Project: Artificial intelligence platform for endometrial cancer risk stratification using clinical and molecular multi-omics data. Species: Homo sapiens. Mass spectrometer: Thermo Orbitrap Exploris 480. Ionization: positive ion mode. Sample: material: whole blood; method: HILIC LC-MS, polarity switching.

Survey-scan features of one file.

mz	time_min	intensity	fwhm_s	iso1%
86.096	4.88	5.6e7	3	-
84.081	4.88	6.5e6	5	-
118.086	4.89	3.4e8	9	0
104.107	4.89	1.1e8	3	-
235.165	4.89	3.3e7	6	11
119.090	4.89	2.1e7	9	2
140.068	4.93	1.6e7	7	6
257.147	4.96	1.7e7	9	-
221.186	4.96	1.2e7	9	12
156.042	4.96	1.0e7	11	-
104.107	4.99	2.0e8	13	6
72.081	5.03	1.5e7	3	5
86.097	5.03	1.4e7	4	-
150.058	5.06	1.3e7	7	5
133.032	5.06	8.1e6	7	6
72.081	5.08	2.2e7	5	-
218.139	5.09	3.4e7	7	11
72.081	5.13	1.9e7	4	-
71.060	5.14	6.6e6	4	-
72.081	5.15	1.9e7	11	-
138.055	5.18	8.7e6	8	9
282.120	5.20	7.7e6	6	13
126.022	5.23	6.8e7	5	-
269.161	5.24	6.6e6	5	13
71.060	5.25	1.3e7	9	6
119.016	5.25	6.6e6	5	5
156.077	5.25	6.1e6	15	-
188.071	5.27	1.3e7	8	11
328.139	5.27	1.2e7	5	16
585.270	5.27	8.9e6	5	36
224.113	5.27	8.8e6	7	8
118.086	5.30	7.9e7	6	0
119.049	5.31	1.4e7	3	-
773.076	5.31	8.4e6	12	19
198.087	5.33	1.1e7	8	11
72.081	5.34	1.0e8	3	0
118.086	5.34	8.4e7	5	6
165.055	5.34	6.4e7	8	10
136.076	5.34	5.1e7	8	9
123.044	5.34	2.5e7	8	7
147.044	5.34	1.4e7	8	10
496.339	5.34	1.3e7	3	22
91.054	5.34	8.7e6	7	8
182.081	5.35	1.0e8	8	11
203.053	5.38	2.5e7	5	6
72.081	5.39	8.6e7	5	0
104.071	5.41	1.3e7	8	4
229.155	5.42	8.0e7	7	13
316.137	5.42	1.9e7	6	14
211.069	5.43	1.3e7	5	8
71.060	5.43	1.0e7	5	-
294.155	5.43	9.5e6	6	13
146.081	5.43	7.1e6	6	7
197.053	5.44	8.5e7	4	7
213.027	5.44	9.9e6	5	8
241.155	5.45	1.2e7	7	12
130.086	5.45	1.1e7	3	5
226.080	5.45	7.1e6	4	-
85.028	5.47	4.6e7	3	5
184.072	5.47	1.7e7	6	7
204.123	5.49	1.1e9	8	11
145.050	5.49	2.0e7	9	7
116.071	5.50	1.2e8	2	-
85.029	5.51	4.3e7	4	5
70.065	5.51	4.2e7	2	-
70.065	5.54	5.7e7	3	8
85.028	5.55	3.3e7	4	-
204.111	5.55	6.8e6	3	-
116.070	5.56	2.4e8	6	6
70.065	5.56	6.1e7	4	8
106.086	5.64	6.6e6	5	-
72.081	5.64	6.3e6	3	-
71.060	5.65	7.6e6	10	-
124.087	5.66	4.3e7	2	-
333.144	5.66	6.5e6	5	18
104.107	5.70	1.2e7	13	-
106.086	5.70	8.2e6	3	4
124.087	5.71	8.2e7	6	7
168.077	5.71	3.2e7	7	8
95.060	5.71	1.3e7	7	5
269.125	5.71	8.0e6	5	11
106.086	5.75	7.1e6	5	-
162.112	5.77	3.5e7	7	8
248.149	5.77	3.0e7	7	12
230.096	5.77	1.1e7	5	10
71.060	5.77	7.4e6	5	-
268.052	5.78	2.0e7	3	10
76.076	5.78	9.5e6	2	7
495.124	5.78	8.1e6	3	24
143.081	5.81	9.0e6	6	6
76.076	5.84	2.9e7	5	4
94.930	5.91	2.4e7	5	-
314.788	5.93	7.4e6	12	-
283.063	5.93	6.7e6	5	10
412.764	5.98	7.2e6	11	7
608.718	6.02	8.2e6	22	13
176.875	6.03	2.8e8	27	-
94.930	6.03	3.8e7	12	-
706.695	6.03	7.3e6	9	29
372.829	6.04	1.4e7	19	6
568.783	6.04	1.4e7	18	-
192.907	6.04	1.3e7	21	-
470.806	6.04	1.1e7	19	9
804.672	6.04	8.9e6	17	30
290.884	6.04	8.8e6	20	-
570.782	6.04	7.2e6	17	9
486.837	6.04	6.5e6	17	9
334.892	6.05	2.5e7	15	-
764.737	6.05	1.2e7	13	-
862.714	6.05	7.8e6	7	-
864.713	6.05	6.0e6	11	23
136.940	6.06	1.3e8	7	3
234.917	6.06	1.2e8	16	5
666.760	6.06	1.5e7	15	16
766.737	6.06	8.7e6	13	16
263.944	6.07	9.9e6	8	7
557.875	6.07	8.1e6	7	-
332.894	6.08	8.4e7	15	7
626.825	6.08	3.6e7	8	14
528.848	6.08	3.5e7	14	11
361.921	6.08	1.2e7	7	9
430.871	6.08	1.1e7	14	10
655.852	6.08	1.1e7	7	15
165.967	6.13	3.1e7	8	4
195.977	6.18	1.6e7	9	5
132.077	6.19	1.2e7	7	6
178.873	6.20	6.1e7	29	-
94.930	6.20	3.8e7	17	-
207.989	6.20	2.0e7	7	4
170.033	6.20	1.2e7	7	-
96.928	6.20	6.5e6	26	-
200.068	6.27	1.1e8	9	8
140.995	6.27	1.9e7	10	5
225.027	6.42	1.5e7	5	10
187.071	6.43	3.8e7	5	8
262.983	6.43	1.6e7	5	8
162.112	6.46	1.8e8	16	9
317.056	6.46	1.2e7	10	12
260.944	6.48	9.4e6	7	6
84.044	6.52	2.4e7	5	6
130.050	6.54	7.2e7	7	6
147.076	6.54	4.3e7	7	6
222.988	6.54	4.0e7	8	6
129.066	6.56	9.9e6	9	6
118.086	6.56	8.4e6	4	6
132.077	6.56	7.8e6	9	5
170.092	6.57	1.6e7	7	8
229.155	6.58	4.1e7	5	13
203.114	6.58	7.4e6	3	-
156.077	6.59	5.0e7	6	7
110.071	6.59	2.3e7	6	5
160.901	6.60	1.9e7	3	-
207.014	6.60	8.1e6	4	-
104.992	6.62	2.9e7	2	-
200.068	6.62	8.3e6	3	-
144.927	6.63	2.8e7	5	-
191.040	6.63	2.0e7	5	6
200.041	6.63	9.7e6	5	7
202.969	6.65	2.2e7	15	-
308.934	6.65	1.3e7	5	7
316.921	6.65	1.0e7	6	-
120.966	6.65	1.0e7	7	-
480.927	6.65	9.1e6	9	-
554.942	6.65	9.0e6	7	12
398.924	6.65	8.4e6	7	-
250.949	6.65	8.2e6	7	-
284.973	6.66	4.2e7	15	8
644.933	6.66	1.7e7	17	-
562.930	6.66	1.2e7	17	15
636.946	6.66	7.7e6	5	16
366.975	6.66	7.2e6	17	14
578.961	6.66	7.1e6	16	-
832.900	6.66	6.9e6	5	15
800.951	6.66	6.8e6	7	25
808.939	6.67	1.8e7	16	21
726.936	6.67	1.7e7	17	17
890.941	6.67	1.4e7	16	24
718.949	6.67	7.9e6	7	19
694.988	6.68	8.2e6	15	21
755.956	6.68	6.1e6	14	-
214.006	6.69	2.1e7	6	6
448.978	6.69	1.6e7	17	12
192.024	6.69	9.8e6	6	-
837.959	6.69	6.0e6	6	21
972.945	6.70	1.0e7	16	27
624.022	6.70	6.2e6	5	-
460.015	6.71	1.1e7	5	10
542.018	6.71	9.6e6	5	23
296.009	6.72	1.9e7	5	-
104.992	6.75	2.6e8	8	-
186.995	6.76	3.9e8	22	-
702.975	6.76	7.9e7	15	-
784.978	6.76	7.9e7	15	-
538.969	6.76	7.5e7	17	14
270.002	6.76	5.9e7	22	-
1030.987	6.76	2.8e7	14	26
530.981	6.76	2.0e7	16	-
1112.990	6.76	1.6e7	13	34
907.982	6.76	1.1e7	13	28
690.994	6.76	9.6e6	13	21
